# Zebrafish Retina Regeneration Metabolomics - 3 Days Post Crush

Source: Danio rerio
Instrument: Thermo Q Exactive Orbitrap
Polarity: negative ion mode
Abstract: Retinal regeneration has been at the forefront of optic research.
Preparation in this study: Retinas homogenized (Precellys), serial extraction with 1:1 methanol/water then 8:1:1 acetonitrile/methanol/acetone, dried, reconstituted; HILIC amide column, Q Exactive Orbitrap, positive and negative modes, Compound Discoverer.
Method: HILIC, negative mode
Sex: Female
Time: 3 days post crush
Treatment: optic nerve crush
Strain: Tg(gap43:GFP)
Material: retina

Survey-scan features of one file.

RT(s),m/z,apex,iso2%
150,158.944,1.1e5,-
150,258.845,6.8e4,-
150,170.996,5.7e4,-
150,116.910,4.3e4,-
150,288.003,3.6e4,-
151,152.043,4.6e4,-
151,163.896,4.0e4,-
152,265.075,1.2e5,-
152,299.858,9.2e4,-
152,411.113,5.2e4,-
152,207.114,5.1e4,-
152,215.129,3.8e4,-
153,199.851,2.0e5,-
153,254.852,1.3e5,-
153,179.997,5.7e4,-
153,264.161,4.1e4,-
155,135.030,6.6e4,-
155,265.938,4.4e4,-
155,230.945,4.1e4,-
155,176.127,4.0e4,-
156,106.040,1.3e5,-
156,221.082,5.5e4,-
156,136.862,5.0e4,-
157,341.825,6.7e4,-
157,154.998,5.1e4,-
157,478.680,4.8e4,-
157,353.217,4.7e4,-
157,399.783,4.4e4,-
157,134.921,4.4e4,-
158,175.934,1.7e5,-
158,256.870,1.7e5,-
158,116.936,6.4e4,-
158,159.893,4.2e4,-
158,142.040,3.8e4,-
158,255.823,3.5e4,-
158,316.803,3.2e4,-
159,338.762,2.3e5,-
159,121.040,2.0e5,-
159,153.868,1.8e5,-
159,181.940,1.3e5,-
159,242.870,9.6e4,-
159,172.939,9.3e4,-
159,177.103,7.9e4,-
159,120.056,7.3e4,-
159,152.886,6.6e4,-
159,341.868,6.3e4,-
159,191.119,6.2e4,-
159,367.892,6.1e4,-
159,465.010,5.8e4,-
159,118.899,5.7e4,-
159,217.003,4.7e4,-
159,136.040,3.9e4,-
159,170.939,3.6e4,-
160,201.859,8.5e4,-
160,161.943,8.0e4,-
160,530.467,5.9e4,-
160,203.155,5.3e4,-
160,429.052,3.8e4,-
160,180.956,3.8e4,-
160,190.860,3.1e4,-
161,158.944,1.2e5,-
161,201.113,4.3e4,-
161,172.106,3.9e4,-
162,155.865,1.3e5,-
162,123.055,6.6e4,-
162,136.862,5.3e4,-
162,128.034,4.7e4,-
162,206.155,3.8e4,-
162,395.276,3.5e4,-
162,461.016,3.4e4,-
163,317.780,1.4e5,-
163,148.051,4.4e4,-
163,200.851,4.3e4,-
163,68.994,4.2e4,-
163,136.015,3.8e4,-
163,186.158,3.8e4,-
164,121.040,2.0e5,-
164,69.008,4.8e4,-
164,197.154,4.7e4,-
165,314.785,7.5e4,-
165,119.985,6.6e4,-
165,199.929,5.3e4,-
165,152.043,4.9e4,-
165,198.864,4.7e4,-
165,132.056,4.3e4,-
165,264.161,3.7e4,-
165,233.943,3.5e4,-
166,150.889,2.3e5,-
166,314.806,1.0e5,-
166,438.687,7.6e4,-
166,236.817,7.3e4,-
166,185.932,7.2e4,-
166,396.765,7.0e4,-
166,233.940,7.0e4,-
166,90.009,6.8e4,-
166,175.087,4.9e4,-
166,179.844,4.2e4,-
166,135.030,3.3e4,-
166,177.913,3.2e4,-
167,312.900,4.3e4,-
167,140.944,3.5e4,-
168,498.971,3.9e4,-
169,161.943,6.7e4,-
170,130.040,1.1e5,-
170,143.034,4.2e4,-
170,175.937,3.4e4,-
171,218.858,7.9e4,-
171,336.767,4.1e4,-
171,248.080,3.3e4,-
172,215.859,6.6e4,-
172,305.216,3.6e4,-
172,411.113,3.0e4,-
173,108.019,9.2e4,-
173,187.134,5.7e4,-
174,141.055,4.9e4,-
174,194.111,3.5e4,-
175,104.024,2.4e5,-
175,138.889,7.3e4,-
175,184.937,6.7e4,-
175,463.013,6.1e4,-
175,190.973,4.4e4,-
175,215.092,4.3e4,-
175,87.019,4.0e4,-
175,378.193,3.4e4,-
177,158.943,2.0e5,-
177,154.098,9.7e4,-
178,135.030,9.5e4,-
178,134.035,8.5e4,-
179,184.934,2.5e5,-
179,203.155,4.2e4,-
179,76.958,3.9e4,-
180,130.058,4.6e4,-
180,328.169,3.9e4,-
180,281.886,3.4e4,-
180,186.158,3.1e4,-
180,136.015,3.0e4,-
181,169.025,6.4e4,-
181,235.820,5.7e4,-
181,496.974,4.6e4,-
181,130.095,4.2e4,-
181,199.911,3.7e4,-
182,112.003,5.5e4,-
182,148.051,5.2e4,-
183,136.862,5.2e4,-
183,167.065,3.4e4,-
183,146.053,3.3e4,-
184,110.035,4.6e4,-
184,378.754,2.9e4,-
185,158.090,4.5e4,-
185,199.928,4.1e4,-
185,218.854,4.0e4,-
185,239.913,3.6e4,-
185,265.149,3.2e4,-
185,461.016,3.2e4,-
186,529.464,1.1e5,-
186,201.113,3.7e4,-
186,215.129,3.4e4,-
186,221.182,3.3e4,-
187,200.851,3.4e4,-
188,372.764,3.4e4,-
188,168.030,3.3e4,-
190,174.954,2.7e4,-
191,530.467,4.0e4,-
192,232.846,9.9e4,-
192,116.941,7.1e4,-
193,112.954,3.2e4,-
194,177.884,4.6e4,-
194,277.185,3.6e4,-
194,146.045,2.8e4,-
194,219.852,2.5e4,-
195,350.284,5.3e4,-
196,374.328,2.4e5,-
196,161.935,7.7e4,-
196,316.803,4.7e4,-
196,326.239,4.1e4,-
196,110.898,3.0e4,-
196,130.058,3.0e4,-
196,236.106,2.7e4,-
197,140.025,4.8e4,-
197,100.003,3.8e4,-
197,199.929,3.3e4,-
198,292.837,4.2e4,-
198,133.040,3.8e4,-
198,236.905,3.7e4,-
200,116.024,7.2e4,-
200,264.161,4.1e4,-
200,221.082,3.5e4,-
200,146.035,3.1e4,-
200,372.764,2.9e4,-
201,234.843,7.3e4,-
201,132.056,4.4e4,-
201,157.061,4.0e4,-
201,498.971,2.8e4,-
202,117.926,4.8e4,-
202,270.004,3.6e4,-
203,69.008,4.1e4,-
203,158.909,4.1e4,-
203,205.160,2.8e4,-
204,158.943,4.3e4,-
204,139.014,3.9e4,-
